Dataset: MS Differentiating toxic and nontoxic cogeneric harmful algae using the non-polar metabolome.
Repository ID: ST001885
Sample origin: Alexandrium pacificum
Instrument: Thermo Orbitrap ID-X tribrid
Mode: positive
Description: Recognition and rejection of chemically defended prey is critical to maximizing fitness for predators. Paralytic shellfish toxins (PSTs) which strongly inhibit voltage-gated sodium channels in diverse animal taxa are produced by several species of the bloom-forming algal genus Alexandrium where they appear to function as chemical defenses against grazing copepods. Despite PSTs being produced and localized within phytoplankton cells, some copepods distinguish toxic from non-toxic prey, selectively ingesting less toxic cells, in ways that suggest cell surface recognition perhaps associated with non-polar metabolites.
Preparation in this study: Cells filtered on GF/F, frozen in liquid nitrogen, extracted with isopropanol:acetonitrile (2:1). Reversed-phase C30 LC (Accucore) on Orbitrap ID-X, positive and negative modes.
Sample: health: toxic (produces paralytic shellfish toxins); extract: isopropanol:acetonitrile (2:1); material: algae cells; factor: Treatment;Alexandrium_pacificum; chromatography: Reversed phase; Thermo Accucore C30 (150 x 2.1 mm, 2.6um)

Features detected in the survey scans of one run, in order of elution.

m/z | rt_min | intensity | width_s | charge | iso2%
792.687 | 7.49 | 8.3e5 | 11 | 1 | -
493.408 | 7.49 | 7.1e5 | 9 | - | -
834.755 | 7.49 | 6.3e5 | 4 | 1 | -
750.661 | 7.49 | 6.2e5 | 3 | 1 | -
873.839 | 7.50 | 2.0e6 | 4 | 1 | 23
997.726 | 7.50 | 1.3e6 | 3 | 1 | 28
842.724 | 7.50 | 9.5e5 | 3 | 1 | 32
1431.000 | 7.50 | 8.9e5 | 4 | - | -
1106.838 | 7.51 | 6.4e5 | 8 | 1 | -
937.870 | 7.53 | 3.7e6 | 4 | 1 | 28
895.758 | 7.53 | 2.3e6 | 4 | - | -
894.756 | 7.53 | 2.2e6 | 4 | 1 | -
922.786 | 7.53 | 9.9e5 | 5 | 1 | -
898.698 | 7.53 | 8.9e5 | 4 | 1 | -
1419.138 | 7.53 | 7.6e5 | 5 | 1 | -
1591.175 | 7.53 | 6.3e5 | 4 | 1 | -
914.781 | 7.53 | 5.6e5 | 7 | 1 | -
878.723 | 7.54 | 3.9e6 | 5 | 1 | 20
947.710 | 7.54 | 2.3e6 | 7 | - | -
1765.428 | 7.54 | 2.1e6 | 4 | 1 | 83
1715.412 | 7.54 | 1.3e6 | 8 | - | -
1721.372 | 7.54 | 7.6e5 | 5 | - | -
890.781 | 7.55 | 3.0e6 | 4 | 1 | -
1444.062 | 7.55 | 2.4e6 | 4 | 1 | 48
977.836 | 7.55 | 2.0e6 | 4 | - | -
1815.444 | 7.55 | 1.7e6 | 3 | 1 | 79
960.859 | 7.55 | 1.4e6 | 4 | 1 | -
1791.443 | 7.55 | 1.1e6 | 5 | 1 | -
1841.460 | 7.55 | 1.0e6 | 3 | 1 | -
1770.385 | 7.55 | 9.1e5 | 5 | 1 | 80
1026.849 | 7.56 | 3.5e6 | 4 | 1 | -
934.843 | 7.56 | 2.0e6 | 4 | 1 | -
1044.802 | 7.56 | 1.3e6 | 4 | - | -
972.802 | 7.56 | 9.9e5 | 4 | - | -
971.789 | 7.56 | 9.7e5 | 8 | - | -
931.758 | 7.56 | 9.2e5 | 2 | - | -
1228.969 | 7.56 | 9.0e5 | 5 | - | -
1821.403 | 7.56 | 7.6e5 | 4 | 1 | -
918.812 | 7.56 | 7.5e5 | 4 | 1 | -
974.875 | 7.56 | 6.6e5 | 4 | 1 | -
1501.216 | 7.56 | 6.0e5 | 6 | 1 | -
937.669 | 7.56 | 5.5e5 | 5 | 1 | -
1470.077 | 7.57 | 3.0e6 | 4 | 1 | 42
980.770 | 7.57 | 1.6e6 | 4 | 1 | 28
1045.805 | 7.57 | 1.6e6 | 4 | 1 | -
948.859 | 7.57 | 1.0e6 | 3 | 1 | -
846.755 | 7.57 | 9.0e5 | 4 | 1 | -
839.753 | 7.57 | 6.3e5 | 3 | - | -
1689.397 | 7.57 | 2.3e6 | 3 | 1 | 78
848.734 | 7.57 | 1.8e6 | 4 | 1 | -
1563.351 | 7.57 | 1.6e6 | 3 | 1 | 44
1739.412 | 7.57 | 1.6e6 | 3 | 1 | 79
1716.416 | 7.57 | 1.4e6 | 8 | - | -
1694.353 | 7.57 | 1.1e6 | 4 | 1 | 57
1639.380 | 7.57 | 1.0e6 | 5 | 1 | 60
1451.403 | 7.57 | 6.3e5 | 5 | 1 | 108
1713.398 | 7.57 | 5.3e5 | 4 | 1 | -
495.441 | 7.57 | 5.2e5 | 4 | - | -
884.770 | 7.58 | 4.0e6 | 4 | 1 | 25
904.739 | 7.58 | 3.9e6 | 4 | 1 | 18
818.724 | 7.58 | 3.7e6 | 4 | 1 | 22
898.786 | 7.58 | 2.3e6 | 6 | 1 | 26
1613.366 | 7.58 | 2.0e6 | 3 | 1 | 78
1475.200 | 7.58 | 8.7e5 | 3 | 1 | 43
1618.321 | 7.58 | 8.6e5 | 3 | 1 | 83
1587.351 | 7.58 | 5.3e5 | 3 | 1 | 69
954.755 | 7.59 | 2.6e6 | 6 | 1 | 26
898.750 | 7.59 | 2.3e6 | 3 | 1 | -
1663.381 | 7.59 | 1.5e6 | 4 | 1 | 88
870.746 | 7.59 | 9.8e5 | 3 | - | -
870.735 | 7.59 | 9.7e5 | 9 | - | -
1108.854 | 7.59 | 7.2e5 | 7 | 1 | -
1449.184 | 7.59 | 6.5e5 | 3 | - | -
1637.366 | 7.59 | 6.1e5 | 2 | 1 | -
1668.337 | 7.59 | 5.3e5 | 5 | 1 | -
802.692 | 7.60 | 2.1e6 | 3 | 1 | 18
828.708 | 7.60 | 1.6e6 | 10 | 1 | -
819.648 | 7.60 | 1.4e6 | 3 | 1 | -
726.661 | 7.60 | 1.4e6 | 4 | 1 | -
1558.109 | 7.60 | 6.2e5 | 3 | 1 | -
1407.137 | 7.61 | 3.1e6 | 3 | 1 | 42
869.743 | 7.61 | 2.2e6 | 4 | 1 | 43
866.781 | 7.61 | 1.1e6 | 5 | - | -
812.734 | 7.61 | 9.9e5 | 4 | - | -
752.677 | 7.61 | 9.5e5 | 6 | 1 | -
995.789 | 7.62 | 1.2e6 | 3 | - | -
1666.399 | 7.62 | 9.8e5 | 3 | 1 | -
1722.378 | 7.62 | 5.4e5 | 6 | - | -
1459.169 | 7.63 | 4.0e6 | 4 | 1 | 41
900.744 | 7.63 | 2.2e6 | 3 | 1 | -
837.839 | 7.63 | 1.9e6 | 4 | 1 | -
1520.093 | 7.63 | 1.2e6 | 4 | 1 | 49
736.718 | 7.64 | 3.4e6 | 4 | 1 | 12
920.771 | 7.64 | 2.7e6 | 4 | 1 | -
823.823 | 7.64 | 2.7e6 | 4 | 1 | 17
1767.443 | 7.64 | 1.4e6 | 4 | 1 | -
1020.802 | 7.64 | 1.0e6 | 6 | - | -
1843.475 | 7.64 | 8.6e5 | 4 | 1 | -
838.765 | 7.64 | 6.3e5 | 4 | 1 | -
1772.398 | 7.64 | 5.6e5 | 5 | 1 | -
867.784 | 7.64 | 5.3e5 | 4 | - | -
1038.849 | 7.65 | 4.2e6 | 4 | 1 | -
1817.460 | 7.65 | 1.6e6 | 3 | 1 | -
1867.475 | 7.65 | 8.8e5 | 3 | 1 | -
1455.033 | 7.65 | 7.2e5 | 3 | - | -
1822.415 | 7.65 | 6.8e5 | 2 | 1 | -
1893.490 | 7.65 | 5.8e5 | 2 | 1 | -
913.669 | 7.65 | 5.3e5 | 3 | 1 | -
1489.216 | 7.66 | 2.6e6 | 3 | 1 | 50
1515.231 | 7.66 | 2.0e6 | 3 | 1 | 44
1496.093 | 7.66 | 1.9e6 | 4 | 1 | 55
1053.868 | 7.66 | 1.9e6 | 4 | 1 | -
996.801 | 7.66 | 1.4e6 | 4 | 1 | -
1742.432 | 7.66 | 9.0e5 | 6 | - | -
963.684 | 7.66 | 6.8e5 | 3 | 1 | -
1848.430 | 7.66 | 6.2e5 | 2 | 1 | -
878.724 | 7.67 | 2.0e6 | 3 | - | -
974.729 | 7.67 | 1.6e6 | 4 | - | -
1458.078 | 7.67 | 1.6e6 | 4 | 1 | 57
778.692 | 7.67 | 1.2e6 | 6 | 1 | -
478.389 | 7.68 | 3.9e6 | 17 | 1 | -
1120.833 | 7.68 | 1.7e6 | 3 | 1 | 38
772.649 | 7.68 | 1.4e6 | 3 | 1 | -
930.755 | 7.68 | 1.1e6 | 10 | - | -
1498.410 | 7.69 | 3.4e6 | 4 | 1 | -
1484.093 | 7.69 | 1.5e6 | 3 | 1 | 56
1646.353 | 7.69 | 5.4e5 | 2 | 1 | -
847.679 | 7.69 | 2.9e6 | 4 | 1 | -
845.733 | 7.69 | 1.6e6 | 8 | 1 | -
1526.422 | 7.69 | 8.5e5 | 3 | 1 | 78
874.750 | 7.69 | 7.2e5 | 3 | - | -
873.774 | 7.69 | 5.5e5 | 3 | - | -
1525.421 | 7.69 | 5.5e5 | 2 | - | -
1402.072 | 7.69 | 5.2e5 | 3 | 1 | -
1667.413 | 7.70 | 1.7e6 | 4 | 1 | 54
1572.124 | 7.70 | 1.5e6 | 4 | 1 | 60
1132.854 | 7.70 | 1.4e6 | 7 | 1 | -
1038.885 | 7.70 | 1.4e6 | 3 | 1 | -
1546.108 | 7.70 | 1.2e6 | 3 | 1 | 54
788.749 | 7.70 | 9.3e5 | 4 | 1 | -
890.781 | 7.70 | 9.2e5 | 6 | - | -
875.854 | 7.70 | 7.9e5 | 4 | - | -
1615.382 | 7.70 | 7.8e5 | 2 | 1 | 81
1448.173 | 7.70 | 7.7e5 | 4 | - | -
846.735 | 7.70 | 5.5e5 | 11 | - | -
1723.387 | 7.70 | 5.4e5 | 7 | 1 | -
1743.442 | 7.71 | 1.1e6 | 7 | 1 | 102
766.708 | 7.71 | 1.0e6 | 6 | 1 | -
1694.431 | 7.71 | 8.4e5 | 9 | 1 | -
1672.366 | 7.71 | 5.9e5 | 3 | 1 | -
1474.188 | 7.71 | 5.6e5 | 4 | - | -
1774.411 | 7.71 | 5.4e5 | 12 | 1 | 77
1717.428 | 7.72 | 1.9e6 | 4 | 1 | 100
767.693 | 7.72 | 1.2e6 | 3 | - | -
949.725 | 7.72 | 1.1e6 | 7 | 1 | -
1459.031 | 7.72 | 6.9e5 | 4 | 1 | -
1769.459 | 7.73 | 3.7e6 | 4 | 1 | 84
895.758 | 7.73 | 3.4e6 | 4 | 1 | -
752.692 | 7.73 | 2.4e6 | 4 | 1 | -
665.587 | 7.73 | 1.2e6 | 4 | - | -
682.613 | 7.73 | 1.0e6 | 3 | 1 | -
902.760 | 7.74 | 3.7e6 | 5 | 1 | 18
1028.864 | 7.74 | 2.9e6 | 5 | 1 | 23
974.817 | 7.74 | 2.2e6 | 4 | 1 | -
1793.460 | 7.74 | 1.4e6 | 4 | 1 | 77
798.718 | 7.74 | 1.3e6 | 4 | 1 | -
940.797 | 7.74 | 1.1e6 | 3 | 1 | -
573.488 | 7.74 | 1.0e6 | 4 | - | -
1110.870 | 7.74 | 9.5e5 | 8 | - | -
960.802 | 7.74 | 9.1e5 | 5 | 1 | -
959.782 | 7.74 | 8.1e5 | 4 | 1 | -
1584.338 | 7.74 | 8.0e5 | 3 | - | -
1591.381 | 7.74 | 7.2e5 | 5 | 1 | -
989.700 | 7.74 | 6.5e5 | 5 | - | -
1919.506 | 7.75 | 3.7e6 | 3 | 1 | 81
1895.506 | 7.75 | 2.8e6 | 3 | 1 | -
1845.490 | 7.75 | 2.2e6 | 4 | 1 | 89
1024.833 | 7.75 | 2.0e6 | 4 | 1 | -
1641.397 | 7.75 | 1.7e6 | 3 | 1 | 61
880.739 | 7.75 | 1.7e6 | 6 | 1 | -
804.708 | 7.75 | 1.7e6 | 4 | 1 | 35
173.448 | 7.75 | 1.6e6 | 2 | - | -
1945.522 | 7.75 | 1.5e6 | 3 | 1 | -
1691.413 | 7.75 | 1.3e6 | 4 | 1 | -
956.770 | 7.75 | 1.1e6 | 5 | 1 | -
1824.430 | 7.75 | 9.1e5 | 5 | 1 | 89
623.503 | 7.75 | 8.4e5 | 4 | - | -
1009.797 | 7.75 | 8.3e5 | 3 | - | -
939.685 | 7.75 | 5.6e5 | 7 | - | -
940.687 | 7.75 | 5.5e5 | 3 | - | -
824.771 | 7.76 | 3.3e6 | 5 | 1 | 14
854.724 | 7.76 | 2.2e6 | 10 | 1 | -
1023.819 | 7.76 | 8.7e5 | 8 | - | -
1874.446 | 7.76 | 8.2e5 | 6 | 1 | -
1010.817 | 7.76 | 7.0e5 | 3 | 1 | -
972.838 | 7.76 | 6.3e5 | 6 | - | -
1925.465 | 7.76 | 6.3e5 | 3 | - | -
955.843 | 7.76 | 6.1e5 | 7 | - | -
1078.880 | 7.77 | 3.4e6 | 4 | 1 | 39
1436.161 | 7.77 | 9.1e5 | 6 | - | -
982.785 | 7.77 | 5.9e5 | 5 | - | -
1146.848 | 7.77 | 5.8e5 | 4 | 1 | -
836.770 | 7.78 | 2.9e6 | 4 | 1 | 16
975.732 | 7.78 | 2.0e6 | 5 | - | -
894.812 | 7.78 | 1.7e6 | 4 | 1 | -
947.778 | 7.78 | 1.7e6 | 6 | - | -
999.741 | 7.78 | 1.5e6 | 5 | 1 | -
850.786 | 7.78 | 1.3e6 | 6 | 1 | -
745.632 | 7.78 | 1.3e6 | 5 | 1 | -
672.596 | 7.78 | 1.1e6 | 3 | - | -
173.449 | 7.78 | 1.0e6 | 7 | - | -
796.739 | 7.78 | 6.2e5 | 4 | - | -
1446.077 | 7.79 | 1.1e6 | 5 | 1 | 42
930.755 | 7.79 | 8.3e5 | 3 | 1 | -
1205.952 | 7.79 | 6.9e5 | 3 | - | -
1111.873 | 7.79 | 6.9e5 | 10 | - | -
928.824 | 7.80 | 1.0e6 | 4 | - | -
987.821 | 7.80 | 6.5e5 | 3 | - | -
1139.825 | 7.80 | 5.5e5 | 6 | 1 | -
876.802 | 7.80 | 4.0e6 | 4 | 1 | 19
848.682 | 7.80 | 2.0e6 | 4 | 1 | -
1498.108 | 7.80 | 1.9e6 | 5 | 1 | 58
896.771 | 7.80 | 1.8e6 | 5 | - | -
1693.425 | 7.80 | 9.2e5 | 8 | - | -
1617.397 | 7.80 | 5.9e5 | 4 | 1 | -
762.734 | 7.80 | 5.6e5 | 4 | 1 | -
797.663 | 7.81 | 3.0e6 | 4 | 1 | 14
1572.429 | 7.81 | 2.8e6 | 4 | 1 | -
820.739 | 7.81 | 1.5e6 | 3 | - | -
926.817 | 7.82 | 3.6e6 | 5 | 1 | -
821.743 | 7.82 | 1.4e6 | 3 | 1 | -
771.648 | 7.82 | 6.1e5 | 8 | - | -
1599.440 | 7.82 | 5.7e5 | 3 | 1 | -
847.679 | 7.83 | 3.0e6 | 4 | - | -
1160.885 | 7.83 | 2.2e6 | 9 | - | -
871.759 | 7.83 | 7.6e5 | 5 | 1 | -
1046.817 | 7.83 | 7.3e5 | 6 | 1 | -
1142.844 | 7.83 | 6.2e5 | 5 | 1 | -
928.775 | 7.84 | 3.3e6 | 3 | 1 | 20
1487.200 | 7.84 | 6.8e5 | 4 | 1 | -
436.342 | 7.84 | 5.7e5 | 4 | - | -
492.405 | 7.85 | 2.2e6 | 6 | - | -
1461.185 | 7.85 | 9.5e5 | 4 | 1 | -
988.869 | 7.85 | 6.0e5 | 4 | 1 | -
909.731 | 7.85 | 5.5e5 | 3 | - | -
910.734 | 7.85 | 5.4e5 | 3 | - | -
1148.864 | 7.86 | 3.1e6 | 4 | 1 | 43
990.849 | 7.86 | 2.2e6 | 4 | 1 | 36
975.741 | 7.86 | 2.0e6 | 3 | 1 | 19
1161.889 | 7.86 | 1.8e6 | 12 | - | -
856.739 | 7.86 | 1.7e6 | 11 | - | -
880.718 | 7.86 | 1.4e6 | 3 | 1 | 20
1004.864 | 7.86 | 1.4e6 | 4 | 1 | 38
932.770 | 7.86 | 1.2e6 | 6 | 1 | -
974.854 | 7.86 | 1.2e6 | 3 | 1 | 20
926.729 | 7.86 | 1.1e6 | 3 | 1 | -
866.781 | 7.86 | 1.0e6 | 4 | 1 | -
948.802 | 7.86 | 8.0e5 | 2 | 1 | -
999.818 | 7.86 | 7.3e5 | 2 | - | -
962.875 | 7.86 | 6.4e5 | 4 | - | -
1141.841 | 7.86 | 5.5e5 | 6 | - | -
906.755 | 7.87 | 2.8e6 | 5 | 1 | -
831.727 | 7.87 | 9.0e5 | 9 | - | -
946.777 | 7.88 | 2.1e6 | 4 | - | -
1040.864 | 7.88 | 2.1e6 | 4 | 1 | 39
1054.880 | 7.88 | 1.4e6 | 3 | 1 | 36
1072.833 | 7.88 | 1.2e6 | 5 | 1 | 33
1136.885 | 7.89 | 3.5e6 | 7 | 1 | 34
876.765 | 7.89 | 2.5e6 | 4 | 1 | 16
892.797 | 7.89 | 2.2e6 | 6 | 1 | -
930.840 | 7.89 | 1.3e6 | 6 | 1 | -
891.812 | 7.89 | 1.2e6 | 5 | - | -
1650.383 | 7.89 | 7.7e5 | 4 | 1 | 81
963.878 | 7.89 | 6.9e5 | 4 | - | -
859.751 | 7.89 | 6.3e5 | 6 | - | -
981.858 | 7.89 | 5.7e5 | 6 | - | -
1821.491 | 7.89 | 5.6e5 | 3 | 1 | 92
901.805 | 7.89 | 5.4e5 | 7 | - | -
849.694 | 7.90 | 3.1e6 | 5 | 1 | 17
847.749 | 7.90 | 2.8e6 | 4 | 1 | -
1624.368 | 7.90 | 1.0e6 | 3 | 1 | 64
1619.413 | 7.91 | 4.0e6 | 3 | 1 | 62
1645.427 | 7.91 | 3.5e6 | 3 | 1 | -
1674.384 | 7.91 | 1.8e6 | 4 | 1 | 64
889.668 | 7.91 | 9.2e5 | 4 | - | -
545.457 | 7.91 | 7.4e5 | 3 | - | -
549.488 | 7.91 | 7.3e5 | 4 | - | -
929.836 | 7.91 | 3.8e6 | 5 | - | -
922.786 | 7.91 | 3.6e6 | 3 | 1 | -
926.781 | 7.91 | 2.4e6 | 4 | 1 | 32
1486.108 | 7.91 | 1.9e6 | 5 | 1 | 47
874.786 | 7.91 | 1.7e6 | 4 | 1 | -
1700.399 | 7.91 | 1.5e6 | 4 | 1 | 86
173.448 | 7.91 | 1.5e6 | 3 | - | -
1643.413 | 7.91 | 1.1e6 | 3 | 1 | -
1724.400 | 7.91 | 1.1e6 | 4 | 1 | -
1727.417 | 7.91 | 9.7e5 | 7 | - | -
900.800 | 7.91 | 7.3e5 | 9 | - | -
848.751 | 7.91 | 6.8e5 | 4 | - | -
840.766 | 7.91 | 5.7e5 | 7 | - | -
361.222 | 7.91 | 5.3e5 | 7 | - | -
891.666 | 7.91 | 5.3e5 | 5 | - | -
1060.854 | 7.91 | 5.2e5 | 7 | - | -
1771.475 | 7.92 | 2.1e6 | 7 | 1 | -
1501.216 | 7.92 | 1.8e6 | 5 | 1 | -
1750.415 | 7.92 | 1.4e6 | 3 | 1 | 82
1693.428 | 7.92 | 1.0e6 | 4 | 1 | -
910.786 | 7.92 | 1.0e6 | 4 | 1 | -
523.472 | 7.92 | 1.0e6 | 5 | - | -
950.817 | 7.92 | 9.6e5 | 5 | 1 | -
909.766 | 7.92 | 6.9e5 | 4 | - | -
524.475 | 7.92 | 6.1e5 | 3 | - | -
857.743 | 7.93 | 1.3e6 | 10 | - | -
830.724 | 7.93 | 1.3e6 | 4 | - | -
1113.888 | 7.93 | 6.8e5 | 14 | - | -
860.771 | 7.93 | 5.9e5 | 6 | - | -
936.802 | 7.93 | 5.4e5 | 6 | - | -
1475.200 | 7.94 | 2.4e6 | 4 | 1 | 55
754.692 | 7.94 | 1.6e6 | 3 | 1 | -
780.708 | 7.94 | 1.2e6 | 4 | - | -
1574.161 | 7.94 | 1.1e6 | 5 | 1 | 58
173.449 | 7.94 | 1.1e6 | 3 | - | -
781.712 | 7.94 | 1.0e6 | 3 | - | -
941.682 | 7.94 | 6.3e5 | 3 | 1 | -
1601.180 | 7.95 | 2.6e6 | 4 | 1 | -
1646.447 | 7.95 | 2.4e6 | 3 | - | -
865.870 | 7.95 | 1.5e6 | 4 | 1 | -
1038.885 | 7.95 | 1.1e6 | 5 | 1 | -
891.886 | 7.95 | 1.0e6 | 4 | 1 | -
1675.458 | 7.95 | 9.5e5 | 3 | 1 | 54
959.746 | 7.95 | 5.7e5 | 4 | - | -
1674.455 | 7.95 | 5.7e5 | 6 | - | -
686.612 | 7.95 | 5.4e5 | 4 | - | -
764.749 | 7.96 | 2.6e6 | 4 | 1 | 22
1174.880 | 7.96 | 2.5e6 | 4 | 1 | -
790.765 | 7.96 | 1.9e6 | 4 | 1 | -
851.854 | 7.96 | 1.8e6 | 4 | 1 | -
877.869 | 7.96 | 1.7e6 | 4 | 1 | 21
1024.869 | 7.96 | 1.4e6 | 4 | 1 | -
1000.869 | 7.96 | 1.1e6 | 4 | 1 | 28
1066.880 | 7.96 | 8.3e5 | 8 | 1 | -
1728.425 | 7.96 | 6.3e5 | 14 | - | -
1776.431 | 7.96 | 5.8e5 | 8 | 1 | -
1098.849 | 7.96 | 5.4e5 | 4 | - | -
1773.485 | 7.97 | 1.9e6 | 8 | 1 | 68
392.288 | 7.97 | 1.3e6 | 14 | - | -
949.794 | 7.97 | 1.1e6 | 3 | - | -
1797.490 | 7.97 | 9.2e5 | 3 | 1 | 97
1849.520 | 7.97 | 5.8e5 | 3 | 1 | -
1167.856 | 7.97 | 5.6e5 | 7 | - | -
1016.864 | 7.98 | 2.4e6 | 4 | 1 | 26
1823.506 | 7.98 | 1.6e6 | 3 | 1 | 87
951.741 | 7.98 | 1.6e6 | 4 | 1 | -
1030.880 | 7.98 | 1.3e6 | 3 | 1 | 34
976.833 | 7.98 | 8.5e5 | 4 | 1 | -
1828.462 | 7.98 | 7.7e5 | 3 | 1 | 59
974.817 | 7.98 | 6.7e5 | 4 | 1 | -
1014.885 | 7.98 | 6.5e5 | 3 | 1 | -
1162.901 | 7.99 | 3.7e6 | 8 | 1 | 34
899.789 | 7.99 | 1.5e6 | 4 | - | -
932.770 | 7.99 | 1.3e6 | 4 | 1 | 35
1040.864 | 7.99 | 1.2e6 | 4 | - | -
806.724 | 7.99 | 1.0e6 | 8 | - | -
854.760 | 7.99 | 8.0e5 | 4 | 1 | 29
1112.885 | 7.99 | 7.9e5 | 9 | - | -
941.700 | 7.99 | 6.8e5 | 4 | 1 | -
1055.883 | 7.99 | 6.7e5 | 4 | - | -
1099.852 | 7.99 | 6.2e5 | 3 | - | -
766.650 | 7.99 | 5.8e5 | 4 | - | -
975.741 | 8.00 | 1.2e6 | 3 | 1 | -
962.817 | 8.00 | 7.1e5 | 4 | 1 | -
944.770 | 8.01 | 3.7e6 | 4 | 1 | -
1138.901 | 8.02 | 2.3e6 | 10 | - | -
492.405 | 8.02 | 2.0e6 | 12 | 1 | -
1186.901 | 8.02 | 1.9e6 | 8 | 1 | -
1779.449 | 8.02 | 7.6e5 | 6 | - | -
902.760 | 8.02 | 6.8e5 | 3 | 1 | -
1143.857 | 8.02 | 5.7e5 | 4 | 1 | -
901.726 | 8.02 | 1.0e6 | 3 | - | -
1702.415 | 8.03 | 7.1e5 | 6 | 1 | 77
807.727 | 8.03 | 6.7e5 | 7 | - | -
1729.434 | 8.03 | 5.4e5 | 4 | 1 | -
1697.460 | 8.04 | 1.5e6 | 4 | 1 | 82
934.786 | 8.04 | 7.0e5 | 3 | 1 | -
972.801 | 8.05 | 2.9e6 | 4 | 1 | 18
1600.177 | 8.05 | 2.2e6 | 4 | - | -
1139.904 | 8.05 | 1.9e6 | 10 | - | -
1190.924 | 8.05 | 1.4e6 | 7 | - | -
1672.448 | 8.05 | 1.0e6 | 6 | 1 | -
1809.528 | 8.05 | 7.1e5 | 5 | 1 | 84
886.786 | 8.05 | 5.2e5 | 4 | 1 | -
976.869 | 8.06 | 2.5e6 | 4 | 1 | 26
978.849 | 8.06 | 2.1e6 | 4 | 1 | -
1500.124 | 8.06 | 2.0e6 | 4 | 1 | 49
852.765 | 8.06 | 1.7e6 | 4 | 1 | 18
990.885 | 8.06 | 1.5e6 | 4 | 1 | 28
1747.476 | 8.06 | 1.2e6 | 4 | 1 | 89
911.747 | 8.06 | 8.4e5 | 4 | 1 | -
1270.974 | 8.06 | 5.7e5 | 4 | 1 | 60
934.823 | 8.06 | 5.7e5 | 3 | 1 | -
